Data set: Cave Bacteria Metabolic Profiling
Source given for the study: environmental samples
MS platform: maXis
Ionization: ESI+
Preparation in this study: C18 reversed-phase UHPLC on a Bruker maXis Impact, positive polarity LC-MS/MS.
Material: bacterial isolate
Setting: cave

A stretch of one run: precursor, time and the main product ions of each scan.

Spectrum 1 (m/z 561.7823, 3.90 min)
120.0802|9 136.0758|100 137.0789|14 183.1487|12 213.0866|8 217.1334|41 230.1129|23 235.1438|49 236.1472|7 245.1276|10 263.1381|35 264.1420|18 337.2205|7 360.1924|16 361.1933|21 430.7140|9 502.2633|8 527.2926|9

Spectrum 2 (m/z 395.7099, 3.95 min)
91.0545|10 120.0808|53 127.0865|19 136.0759|100 137.0785|12 148.0754|11 155.0819|44 201.1372|9 217.1337|85 218.1348|14 229.1541|33 233.1287|55 245.1291|60 246.1324|14 261.1234|40 290.1487|16 302.1494|19 318.1428|18

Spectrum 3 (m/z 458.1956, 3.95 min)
110.0719|12 120.0812|7 150.0571|7 154.0498|6 155.0905|7 167.1177|6 169.1335|7 181.0970|6 183.1490|10 197.1286|7 202.0531|10 229.1544|100 230.1576|9 235.1201|10 249.0987|5 263.1389|11 266.1246|15 363.1774|9

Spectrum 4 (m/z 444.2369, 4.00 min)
110.0710|14 116.0705|100 120.0801|25 127.0867|13 136.0758|47 155.0822|53 183.1496|31 204.1369|15 217.1338|37 233.1289|34 245.1280|28 252.1340|15 261.1230|40 301.1914|10 318.1453|12 337.2237|17 399.2022|14 408.1917|16

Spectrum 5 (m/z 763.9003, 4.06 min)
136.0775|5 147.0766|22 183.1487|7 211.1444|5 217.1339|8 227.1042|5 229.1559|9 230.1139|7 244.1300|100 245.1319|18 263.1393|7 326.2078|9 337.2247|12 357.2125|5 360.1922|9 365.2183|13 413.2040|5 656.3232|12

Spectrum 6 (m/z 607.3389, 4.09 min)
133.0620|8 136.0767|19 155.0828|26 183.1502|28 185.1660|21 213.0884|17 213.1611|19 217.1351|19 218.1380|8 230.1154|100 231.1190|12 245.1296|13 252.1353|12 337.2257|30 338.2275|6 365.2200|16 399.2055|7 594.3251|6

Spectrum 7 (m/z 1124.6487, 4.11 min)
342.1844|14 344.1852|13 454.2325|7 455.2695|13 472.2439|12 472.2953|7 583.3298|40 584.3327|17 653.4070|10 682.3964|7 781.4679|53 782.4705|25 783.4746|7 827.4374|5 926.5078|100 927.5107|53 928.5139|15 1124.6471|73

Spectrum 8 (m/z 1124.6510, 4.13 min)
199.1459|8 342.1852|14 344.1851|15 455.2707|16 472.2468|12 472.2984|8 583.3322|44 584.3326|18 653.4114|7 682.4044|9 781.4703|61 782.4730|23 783.4789|7 827.4412|7 926.5106|100 927.5145|59 928.5140|21 1124.6483|94

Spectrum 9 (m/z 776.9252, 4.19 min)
183.1484|14 197.1293|20 211.1450|16 215.1392|13 217.1360|15 229.1515|19 230.1130|23 244.1277|16 245.1125|100 246.1167|14 296.1964|20 326.2045|18 331.1616|13 342.1818|15 530.2967|14 583.3225|28 584.3273|12 725.4188|12

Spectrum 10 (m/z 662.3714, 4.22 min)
147.0777|21 183.1493|35 197.1295|51 217.1343|37 223.1450|33 229.1537|100 230.1135|35 243.1330|20 244.1280|67 245.1148|74 246.1150|27 263.1410|23 312.1473|20 326.2080|26 360.1915|35 397.2414|21 455.2613|24 583.3249|19

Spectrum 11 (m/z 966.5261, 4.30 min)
169.1329|7 229.1514|6 244.1288|3 263.1367|16 264.1417|4 326.2087|4 360.1908|100 361.1932|20 362.2030|7 381.2108|8 409.2076|15 419.2292|4 437.2002|7 459.2603|5 480.2817|4 508.2751|21 509.2745|4 607.3403|11

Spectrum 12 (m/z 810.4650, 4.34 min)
195.1140|6 197.1286|3 200.1389|7 228.1344|3 263.1390|47 264.1412|8 308.1965|5 360.1913|100 361.1944|22 362.1962|4 409.2429|4 620.3384|4 638.3501|5

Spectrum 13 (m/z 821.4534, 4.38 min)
183.1483|16 197.1287|10 200.1388|32 211.1437|13 228.1342|11 244.1276|17 263.1385|46 264.1412|10 326.2048|10 337.2239|11 360.1904|100 361.1936|31 365.2213|13 707.3922|50 707.8902|57 708.3917|23 708.8971|11 793.4236|9

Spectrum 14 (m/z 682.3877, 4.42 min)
169.1345|14 173.1283|17 195.1145|12 197.1288|28 215.1391|11 226.1177|24 230.1141|23 263.1381|86 264.1414|14 296.1963|13 340.1586|36 360.1916|100 361.1938|25 425.2495|14 453.2457|37 454.2520|14 638.3502|11 653.3599|15

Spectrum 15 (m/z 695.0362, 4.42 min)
116.0678|31 155.1177|29 173.1282|86 183.1481|36 200.1387|78 217.1318|28 226.1169|79 229.1536|49 230.1099|34 230.1544|23 245.1132|85 263.1378|100 340.1600|36 342.1806|30 360.1912|65 583.3204|39 628.3312|47 693.3535|33

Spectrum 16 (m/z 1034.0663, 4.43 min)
197.1259|7 229.1543|9 230.1139|9 263.1378|16 340.1606|10 360.1902|100 361.1931|21 378.2021|7 425.2469|6 453.2453|18 454.2466|8 522.2728|8 636.3307|7 653.3586|11 654.3641|8 675.3363|7 933.5022|7 1034.0685|8

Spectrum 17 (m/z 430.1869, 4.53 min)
130.0488|21 136.0748|24 183.1500|23 194.1230|35 207.1243|21 231.1094|22 235.1155|22 272.1327|37 310.1446|79 311.1505|22 345.6671|22 346.1703|24 346.6675|23 359.6549|23 385.1923|36 394.1936|100 394.6922|56 430.1852|59

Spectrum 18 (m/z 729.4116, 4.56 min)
120.0797|23 183.1514|24 199.1073|41 200.1384|62 227.1012|55 228.1314|33 229.1200|23 229.1545|37 245.1282|27 247.1344|18 342.1814|31 344.1796|100 345.1823|24 427.2690|18 455.2619|25 583.3207|57 584.3228|19 638.3490|32

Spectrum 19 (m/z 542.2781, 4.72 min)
116.0695|45 136.0749|78 155.0807|72 187.1068|53 194.0924|32 211.1474|29 212.1055|30 213.0873|63 217.1304|42 218.0883|29 222.0871|31 229.1521|100 233.1321|51 245.1264|35 261.1298|44 284.1570|51 312.1521|61 337.2254|74

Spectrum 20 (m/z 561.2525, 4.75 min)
110.0699|49 183.1482|52 229.1559|55 263.1412|38 430.1843|82 441.2152|66 441.7138|64 442.2168|30 455.2126|33 463.7056|30 475.7283|38 476.2324|33 499.2241|29 525.2595|100 525.7621|93 526.2635|43 547.2502|29 561.2495|95

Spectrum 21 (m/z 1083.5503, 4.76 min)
252.1336|10 263.1402|6 297.1245|7 312.1521|12 326.2111|7 337.2234|18 365.2177|14 429.2037|6 475.2170|11 610.3382|9 677.3623|7 719.3376|14 761.4023|7 773.4063|8 839.4271|12 1055.5421|10 1056.5551|9 1083.5476|100

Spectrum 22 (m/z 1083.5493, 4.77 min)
183.1503|11 229.1506|17 337.2229|25 344.1849|10 360.1849|10 365.2166|17 380.1610|9 473.2795|10 577.2955|10 586.3362|10 609.3364|11 676.3695|9 719.3395|13 720.3467|13 772.4048|10 839.4255|18 1055.5510|16 1083.5496|100

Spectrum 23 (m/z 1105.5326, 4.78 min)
113.0168|8 129.1033|8 211.1454|16 229.1667|8 231.0550|10 235.1460|9 244.1288|13 263.1347|12 392.4362|10 402.1711|9 530.2682|11 607.2844|8 639.1353|8 721.1786|9 867.3873|9 877.6391|9 1047.5233|9 1105.5323|100

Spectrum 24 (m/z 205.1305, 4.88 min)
79.0536|9 84.9643|9 103.0535|42 105.0700|100 106.0812|10 110.0756|13 123.1055|9 126.9752|10 127.9987|8 128.9382|9 133.0996|12 142.0753|9 144.0569|10 157.9884|10 158.0834|12 165.9978|12 166.9160|10 187.0345|11

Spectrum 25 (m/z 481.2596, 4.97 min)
99.0423|9 99.0819|9 132.0924|8 147.1103|11 151.0186|9 172.1008|8 201.0148|9 229.1554|10 245.1165|11 264.1030|8 275.1495|9 276.1610|9 317.1135|9 340.2540|9 355.0811|8 444.6768|9 458.2001|8 481.2606|100

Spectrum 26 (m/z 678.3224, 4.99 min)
127.0940|8 183.1484|88 184.1514|8 211.1438|47 212.1457|12 229.1541|11 240.0373|9 246.1541|7 258.0528|15 263.1394|8 325.1280|100 326.1333|28 326.2041|19 327.1373|8 353.1223|75 354.1256|11 355.1323|8 451.1715|8

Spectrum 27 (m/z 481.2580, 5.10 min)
86.0977|12 110.0712|20 120.0797|13 131.0481|10 139.0897|18 172.1008|15 201.0937|11 212.1390|10 251.1848|12 257.1394|11 267.1190|10 269.1272|12 275.0356|11 278.1564|11 378.1520|11 434.2732|11 461.1491|10 481.2607|100

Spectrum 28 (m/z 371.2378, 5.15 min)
110.0706|13 120.0797|10 129.1038|9 144.0820|10 180.0810|9 186.9691|12 188.0438|14 206.0567|20 233.1862|11 273.1338|47 274.1354|10 282.0599|10 287.0264|11 301.1245|9 328.1966|10 329.1948|17 369.3048|12 371.2404|100

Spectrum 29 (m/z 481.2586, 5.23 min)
85.0100|7 86.0981|15 110.0702|19 155.0793|7 167.0623|7 171.0060|7 189.0487|7 196.0797|7 199.0637|9 227.0988|9 241.0658|7 246.1321|7 254.1057|8 261.1085|9 293.1391|8 300.1506|7 363.1777|7 481.2598|100

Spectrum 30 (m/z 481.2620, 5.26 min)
101.0585|14 120.0676|9 128.0684|13 132.0787|8 172.0955|19 185.1038|9 196.8655|9 199.0806|8 202.2060|8 214.1212|8 226.1144|9 321.1266|9 331.2142|12 357.2209|8 371.1843|8 407.6832|8 411.1341|8 481.2603|100

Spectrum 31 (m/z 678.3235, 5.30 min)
116.0711|14 183.1492|85 184.1526|10 211.1442|74 212.1469|8 229.1574|10 240.0410|16 258.0493|37 259.0564|6 325.1287|100 326.1308|23 326.2055|26 327.2077|6 353.1237|64 354.1293|20 450.1775|15 451.1761|6 563.2577|6

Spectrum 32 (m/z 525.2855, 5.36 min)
86.1132|8 96.0484|11 111.0738|8 120.0784|26 136.0754|10 172.0943|20 227.0425|8 254.1043|7 304.0859|8 316.1447|7 317.6699|7 330.2272|7 347.0970|10 396.3839|8 404.2026|8 409.8854|9 434.2592|8 525.2879|100

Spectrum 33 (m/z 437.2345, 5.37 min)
87.0454|14 111.0579|16 120.0893|14 130.0873|13 141.0747|14 156.0801|12 185.1038|14 204.1297|13 229.1537|21 233.1891|55 233.2205|17 270.0379|12 285.0883|13 286.9608|12 313.2047|18 331.2104|14 357.1381|17 437.2348|100

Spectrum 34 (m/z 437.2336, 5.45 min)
107.0866|11 116.0717|10 135.0513|10 145.0427|10 146.0691|12 181.0345|10 183.1471|13 197.1246|9 211.1454|19 220.0488|10 226.0783|12 229.1553|16 239.1560|10 243.1101|12 345.1258|11 359.6970|10 369.1761|10 437.2355|100

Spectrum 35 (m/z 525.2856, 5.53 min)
84.0821|13 110.0705|14 130.0737|12 190.9200|10 239.7774|10 241.9740|10 243.0172|10 244.1557|10 247.1113|11 257.1089|10 272.1390|12 331.1380|11 373.2127|11 383.3963|10 406.7042|10 468.1420|10 472.2497|9 525.2883|100

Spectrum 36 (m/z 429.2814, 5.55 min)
95.0826|4 110.0714|7 120.0808|5 121.1021|4 124.1552|5 159.0269|4 164.9212|4 172.0983|5 177.0951|5 223.9315|4 266.9891|5 272.1015|5 299.0942|5 319.1631|5 320.0907|4 360.9120|5 387.2321|14 429.2824|100

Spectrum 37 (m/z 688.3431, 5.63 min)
84.0833|17 116.0707|27 183.1479|69 184.1586|23 211.1442|71 212.1472|36 229.1514|24 245.1320|16 250.0961|16 268.0697|34 314.1728|16 326.2088|41 335.1497|100 336.1524|31 363.1426|72 366.1423|16 460.1996|27 540.0050|18

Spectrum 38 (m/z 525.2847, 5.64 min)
110.0735|7 118.0633|8 170.0585|8 217.1170|11 246.0289|14 246.1633|7 261.0430|7 277.1761|8 279.0354|8 280.1359|9 285.1453|9 339.3525|7 349.1815|7 365.0325|8 440.9874|8 456.1684|7 513.2463|7 525.2857|100

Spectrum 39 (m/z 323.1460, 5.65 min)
129.1052|12 155.0786|12 165.0643|11 210.1029|11 211.1443|12 215.0318|15 215.9839|18 227.9822|28 249.1822|12 251.1209|46 253.1058|13 260.0064|20 277.1084|11 278.0206|20 290.0233|20 299.0892|13 321.1978|17 323.1468|100

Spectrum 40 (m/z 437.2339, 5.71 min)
98.0635|8 102.0379|9 125.0538|9 130.0973|9 155.0835|11 156.1026|8 158.0833|10 172.0975|8 181.1361|9 211.1442|11 227.0555|8 229.1432|9 239.1262|8 255.0970|9 277.1594|11 291.1208|10 357.2507|10 437.2366|100

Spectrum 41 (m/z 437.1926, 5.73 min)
101.0684|18 111.0935|15 130.0510|13 134.0782|16 140.0730|15 147.1185|13 181.0746|13 213.0694|14 215.0272|13 224.1397|15 229.1071|15 233.1505|14 274.0460|13 304.1516|13 317.1385|14 393.7996|14 414.0125|14 437.1963|100

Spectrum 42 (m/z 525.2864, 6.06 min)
102.0560|6 172.0982|9 182.1273|6 186.1111|13 225.1050|6 232.1773|6 266.1299|12 267.1291|7 282.1389|8 287.1662|6 295.1333|9 299.1561|11 300.9810|7 307.1158|6 371.1189|7 401.6529|6 491.3112|6 525.2868|100

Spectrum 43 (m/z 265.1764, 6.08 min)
79.0535|8 101.0604|8 133.9034|8 134.1289|9 140.0492|25 141.0582|8 142.0573|11 148.1281|9 155.0365|7 164.0214|9 167.0609|100 168.0637|47 185.0711|48 186.0740|22 217.0954|7 236.9204|8 247.0405|7 263.0937|9

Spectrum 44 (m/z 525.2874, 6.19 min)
112.0889|7 130.0692|7 139.1266|7 173.1008|11 174.1002|8 196.2105|7 203.1426|7 212.0919|7 214.0833|10 254.1023|11 259.1291|7 305.0364|8 307.0534|8 327.1711|7 337.1054|17 400.2240|8 438.2158|8 525.2881|100

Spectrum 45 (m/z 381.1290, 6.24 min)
76.0670|8 86.0948|9 112.0846|8 132.0832|10 175.1114|8 219.1709|9 223.0816|8 234.1411|8 253.1894|8 261.9815|8 271.9292|9 289.0083|8 290.9818|11 313.1985|16 325.2502|10 326.9805|8 336.0757|11 381.1314|100

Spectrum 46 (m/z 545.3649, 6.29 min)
46.0390|4 86.0947|4 138.0617|4 153.1020|4 165.0922|4 210.0451|4 216.0217|4 241.0224|4 259.1418|4 292.1017|5 332.1551|4 335.1519|4 407.7148|4 448.1667|5 503.3224|5 543.2733|5 543.3243|4 545.3640|100

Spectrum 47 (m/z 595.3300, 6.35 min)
116.0706|13 136.0803|12 165.0183|12 199.1282|18 285.1084|12 317.1467|38 318.1497|11 326.1687|12 335.1534|100 336.1501|28 343.8678|13 353.1599|38 356.0870|12 392.9836|12 413.1314|13 423.9404|12 529.0558|13 595.3234|14

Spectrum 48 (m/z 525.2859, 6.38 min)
98.0714|9 99.0423|8 136.0674|10 157.0877|8 164.9334|8 172.0963|11 173.1338|8 187.1160|11 215.1433|9 230.1254|8 295.0891|8 307.1057|8 317.2182|8 323.1594|11 331.2177|10 380.0332|9 495.1257|8 525.2892|100

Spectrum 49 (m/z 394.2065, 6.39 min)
102.9859|60 118.9657|100 120.0135|98 120.9802|56 136.9747|69 154.0554|60 162.0056|75 197.2036|70 208.0936|61 253.2400|65 267.0703|60 309.9897|56 313.1088|56 317.1428|84 329.1710|70 335.1469|88 353.1573|61 379.3163|56

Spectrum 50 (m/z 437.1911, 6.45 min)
91.0556|19 105.0679|25 113.0737|18 123.1405|22 136.0649|19 141.0981|18 159.0769|21 172.1025|20 183.0458|20 190.1488|18 197.8649|24 213.0512|19 303.1207|51 326.8435|19 335.1686|22 335.8604|18 339.2220|23 437.1961|100

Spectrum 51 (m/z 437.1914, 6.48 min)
86.0578|9 89.0899|10 107.0887|8 113.9612|8 119.0857|11 129.0554|9 130.0866|8 156.0230|8 161.1294|9 185.0144|10 247.3121|8 249.1192|8 287.9379|8 290.0601|8 299.1594|8 326.1864|9 345.2328|10 437.1933|100

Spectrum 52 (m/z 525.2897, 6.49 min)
119.0849|8 120.0805|12 157.0477|10 158.0757|7 172.0947|11 250.1430|7 291.1546|8 293.1577|9 293.2137|7 297.1720|8 305.2307|8 317.1065|7 341.1069|9 349.2146|8 438.7358|7 508.1922|7 523.2966|8 525.2889|100

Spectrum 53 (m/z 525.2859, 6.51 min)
78.0949|10 91.0538|10 110.0743|11 136.0766|9 137.0662|10 144.9589|10 185.0578|10 205.8943|9 225.0663|10 259.0171|10 291.9898|11 317.0359|11 354.9663|9 361.2369|11 365.2147|11 467.0759|12 482.2068|10 525.2870|100

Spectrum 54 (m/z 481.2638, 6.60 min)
87.1011|7 158.9367|7 172.0977|12 181.0586|7 185.0290|7 201.1107|7 219.1710|8 228.0253|7 246.1664|7 254.0999|16 255.1009|8 294.1883|7 313.1816|7 322.0605|7 378.6858|7 439.0860|7 479.2542|9 481.2628|100

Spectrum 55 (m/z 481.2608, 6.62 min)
90.9818|6 160.1016|6 172.0963|9 173.1023|6 174.9957|6 231.0490|6 236.1621|9 254.1020|8 272.0833|6 284.9138|7 333.2394|6 357.1944|6 387.1341|6 467.2736|6 468.1549|6 479.2476|10 479.2816|6 481.2604|100

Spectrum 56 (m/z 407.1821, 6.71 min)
104.0619|11 106.0750|14 121.1065|11 136.9336|18 138.0665|11 149.0950|20 172.1011|11 221.1974|13 223.1202|11 243.7832|12 250.1715|11 273.1064|14 278.1447|17 296.1493|49 297.1448|27 324.2044|11 349.1820|17 407.1839|100

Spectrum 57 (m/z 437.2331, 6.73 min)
109.1017|12 132.9895|11 182.0398|11 183.0435|10 184.9821|10 185.0118|10 185.1227|11 208.1309|15 226.1426|18 255.0971|11 267.0506|11 280.0860|10 281.0883|10 288.1440|12 353.9185|11 401.1233|10 426.9540|12 437.2326|100

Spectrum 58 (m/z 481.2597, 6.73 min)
86.0966|6 104.1045|7 172.0109|5 172.0994|7 183.1509|5 184.0687|6 186.1131|6 240.0888|6 241.1368|5 280.2291|6 284.0878|6 289.1841|6 305.1892|6 311.6649|5 355.8133|6 423.2850|5 479.2714|7 481.2592|100

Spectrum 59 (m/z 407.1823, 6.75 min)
130.0692|17 147.1209|15 152.1052|25 165.0030|17 176.1125|15 181.0667|15 181.1291|14 203.0605|15 212.0841|16 213.1942|14 215.0809|15 242.1503|15 251.1653|15 293.1697|15 293.2276|20 296.1469|38 359.2428|21 407.1844|100

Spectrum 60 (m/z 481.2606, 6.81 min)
99.9961|9 119.9782|8 131.0822|6 152.0928|7 158.0830|12 172.0978|11 207.0139|6 216.2204|6 223.1498|6 240.0822|8 268.2572|7 302.0545|6 308.2213|6 344.1921|6 362.2273|6 402.1948|6 479.2793|6 481.2624|100

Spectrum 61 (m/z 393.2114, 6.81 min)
96.9760|11 112.9935|14 114.0886|13 142.1555|12 165.1255|13 172.0968|27 193.0684|15 193.1374|12 198.0748|13 203.0349|12 253.2020|12 283.1582|12 289.0928|13 293.2138|12 306.9983|12 309.1258|11 330.0717|12 393.2099|100

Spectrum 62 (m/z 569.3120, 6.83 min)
128.0683|11 145.1002|12 158.0858|13 170.9930|12 186.1410|12 208.9691|13 230.0439|12 233.1871|14 247.0686|11 275.0786|11 279.0557|11 289.7320|11 315.1989|12 332.0466|11 332.2314|10 366.2070|10 399.1312|10 569.3135|100

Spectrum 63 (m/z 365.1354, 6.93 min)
86.0727|15 106.9941|18 109.1017|16 119.0882|12 150.1356|13 152.0782|16 186.0461|13 223.0697|12 239.1315|19 241.1265|23 248.0631|13 261.1650|16 265.1797|13 307.0324|15 308.8778|13 310.1157|14 359.1092|16 365.1376|100

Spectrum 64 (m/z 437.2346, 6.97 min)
105.0314|8 119.0868|11 120.0847|7 129.1007|8 131.0868|8 134.9613|8 158.0859|10 168.0762|9 172.0989|9 184.1315|8 186.1194|8 219.1299|8 225.0213|8 258.1925|8 266.1681|8 267.0996|15 342.0788|8 437.2354|100

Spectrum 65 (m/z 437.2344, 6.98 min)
98.0576|7 105.0375|7 119.0838|8 125.0917|7 151.0748|7 156.9582|8 183.0273|7 215.0702|7 225.1320|9 240.0874|8 272.0441|7 280.1460|9 296.2444|8 338.1563|9 353.1766|9 363.8259|7 428.8375|8 437.2362|100

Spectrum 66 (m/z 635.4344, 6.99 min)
84.0779|11 98.1069|11 162.1101|9 216.9578|9 278.9529|10 305.1650|9 305.2102|11 318.9644|9 351.2536|10 357.1970|9 359.2149|11 365.1333|19 383.1796|9 387.1108|9 397.1759|10 532.1285|9 632.8792|9 635.4335|100

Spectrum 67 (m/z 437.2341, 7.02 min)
97.0289|10 136.0744|10 141.0700|9 160.0841|8 161.1346|9 164.9290|8 175.0432|8 208.1310|13 212.0891|8 220.9226|9 238.0845|9 244.1341|8 294.0588|8 325.2002|9 326.2299|8 389.1864|9 435.2142|10 437.2349|100

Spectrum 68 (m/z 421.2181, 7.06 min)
116.0717|8 156.0380|8 187.9761|8 200.0211|8 206.1140|8 245.1849|10 249.1255|17 251.0998|10 265.0988|7 267.1168|10 267.1612|8 305.1625|9 317.0996|9 335.6786|8 362.2215|12 375.2084|9 415.4943|8 421.2176|100

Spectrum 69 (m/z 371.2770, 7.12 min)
89.9928|12 95.0857|13 119.0815|11 130.0851|10 133.0596|13 135.0814|9 158.9317|11 165.1154|11 196.9965|10 197.1251|10 227.0623|10 231.1215|11 255.2273|16 258.9308|15 283.1751|10 297.9993|11 369.2527|13 371.2748|100

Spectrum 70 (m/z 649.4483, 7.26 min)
105.0355|6 130.0896|6 142.0823|6 177.1216|6 237.0355|6 244.1248|5 250.1338|7 334.2090|5 337.1116|7 338.0539|6 352.3049|5 369.3062|7 374.0428|5 426.9993|5 437.1679|5 569.1738|5 647.5249|6 649.4481|100

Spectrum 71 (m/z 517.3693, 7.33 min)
87.0417|5 98.0536|4 129.1029|4 130.0873|4 143.0863|3 154.9004|4 158.0833|4 172.1015|10 237.1131|3 248.1257|4 273.1434|5 301.1397|5 322.0568|4 340.1109|4 341.0536|4 342.2184|4 426.9663|3 517.3698|100

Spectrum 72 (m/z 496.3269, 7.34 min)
89.0674|8 101.0626|7 119.0893|7 133.0869|7 137.0825|9 142.9460|7 155.0786|7 172.0948|12 187.1186|7 192.0616|10 209.0323|7 241.1429|8 279.2383|7 307.2623|7 322.1638|10 363.1662|7 389.2505|8 496.3265|100

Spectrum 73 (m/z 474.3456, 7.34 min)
108.0836|11 117.0900|19 130.0850|8 142.1202|8 157.1215|8 175.0299|9 184.0936|9 195.0983|11 209.2163|10 215.1753|11 221.1471|8 221.9637|8 276.0552|8 279.1386|9 304.1541|14 305.1529|11 415.2958|9 474.3469|100

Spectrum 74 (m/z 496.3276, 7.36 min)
112.0678|12 130.0873|11 147.1213|12 151.0747|11 158.0870|11 172.0953|13 187.1050|11 194.0750|12 236.1743|12 277.2223|11 322.1602|13 371.1648|12 389.2513|12 393.1530|15 395.1183|12 494.2323|16 494.2699|19 496.3259|100
